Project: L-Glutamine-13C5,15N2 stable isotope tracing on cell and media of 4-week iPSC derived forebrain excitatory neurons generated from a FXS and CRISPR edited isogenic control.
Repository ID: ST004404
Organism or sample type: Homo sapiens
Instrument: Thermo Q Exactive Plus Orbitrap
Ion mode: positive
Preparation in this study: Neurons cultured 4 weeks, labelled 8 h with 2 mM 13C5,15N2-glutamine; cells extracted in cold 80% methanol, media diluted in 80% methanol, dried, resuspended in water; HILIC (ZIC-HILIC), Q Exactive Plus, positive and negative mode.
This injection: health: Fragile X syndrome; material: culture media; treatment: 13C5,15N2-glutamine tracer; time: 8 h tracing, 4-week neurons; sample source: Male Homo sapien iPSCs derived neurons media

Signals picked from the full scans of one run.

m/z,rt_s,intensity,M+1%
186.197,580,4.4e4,-
232.170,580,4.0e4,-
140.053,581,9.9e4,-
237.016,581,8.9e4,-
273.037,581,8.5e4,-
259.190,581,5.4e4,-
206.055,581,4.7e4,-
219.005,583,1.6e5,-
104.118,583,1.1e5,-
132.115,583,9.6e4,-
104.142,583,8.9e4,-
213.094,583,6.4e4,-
87.092,584,7.2e5,-
303.047,584,1.2e5,-
455.090,584,7.8e4,-
215.094,584,5.4e4,-
220.009,586,7.3e4,-
133.105,586,7.1e4,-
586.088,586,5.8e4,-
119.090,586,5.4e4,-
562.155,586,5.1e4,-
152.107,586,4.1e4,-
198.028,587,8.4e5,-
79.022,587,6.2e5,-
422.036,587,2.1e5,-
725.926,587,1.4e5,-
423.032,587,1.3e5,-
553.061,587,1.0e5,-
212.085,587,8.9e4,-
357.170,587,8.5e4,-
212.105,587,7.9e4,-
589.044,587,6.8e4,-
133.097,587,5.7e4,-
348.070,587,5.4e4,-
747.908,587,5.4e4,-
187.144,587,5.0e4,-
203.184,587,4.2e4,-
570.999,589,4.3e5,34
627.949,589,2.2e5,30
140.038,589,1.2e5,-
178.134,589,7.4e4,-
186.016,589,6.4e4,-
97.085,589,6.1e4,-
529.969,590,5.8e5,29
584.089,590,2.7e5,45
139.098,590,1.7e5,-
97.029,590,9.7e4,-
409.016,590,8.4e4,-
262.050,590,5.8e4,-
313.176,590,5.4e4,-
143.118,590,5.3e4,-
222.127,590,3.5e4,-
87.092,592,7.6e5,-
405.009,592,5.6e5,-
406.006,592,2.6e5,-
337.172,592,2.2e5,-
407.003,592,6.8e4,-
266.109,592,5.9e4,-
285.200,592,4.7e4,-
311.269,592,3.9e4,-
365.207,592,3.8e4,-
144.048,593,7.1e5,-
529.987,593,2.1e5,-
567.970,593,9.0e4,-
212.087,593,7.0e4,-
197.129,593,5.2e4,-
324.217,593,5.2e4,-
284.961,593,4.6e4,-
118.061,593,4.2e4,-
364.065,595,4.9e4,-
286.958,595,4.7e4,-
149.096,595,4.1e4,-
123.081,595,3.9e4,-
291.130,596,2.1e5,-
319.114,596,2.0e5,-
366.096,596,1.0e5,-
295.661,596,6.0e4,-
167.107,596,5.1e4,-
215.158,596,5.0e4,-
191.066,596,4.9e4,-
238.180,596,4.8e4,-
205.155,597,9.3e5,13
137.059,597,2.4e5,-
364.171,597,1.7e5,-
309.166,597,1.1e5,-
394.182,597,6.5e4,-
301.147,597,5.0e4,-
75.094,597,4.6e4,-
120.056,597,4.5e4,-
295.143,597,4.1e4,-
74.061,599,8.0e5,-
209.165,599,9.2e4,-
88.096,600,6.1e4,-
292.133,600,5.4e4,-
257.153,600,5.2e4,-
261.037,602,1.6e5,-
88.040,602,1.2e5,-
379.916,602,7.5e4,-
239.128,602,6.0e4,-
143.118,602,5.1e4,-
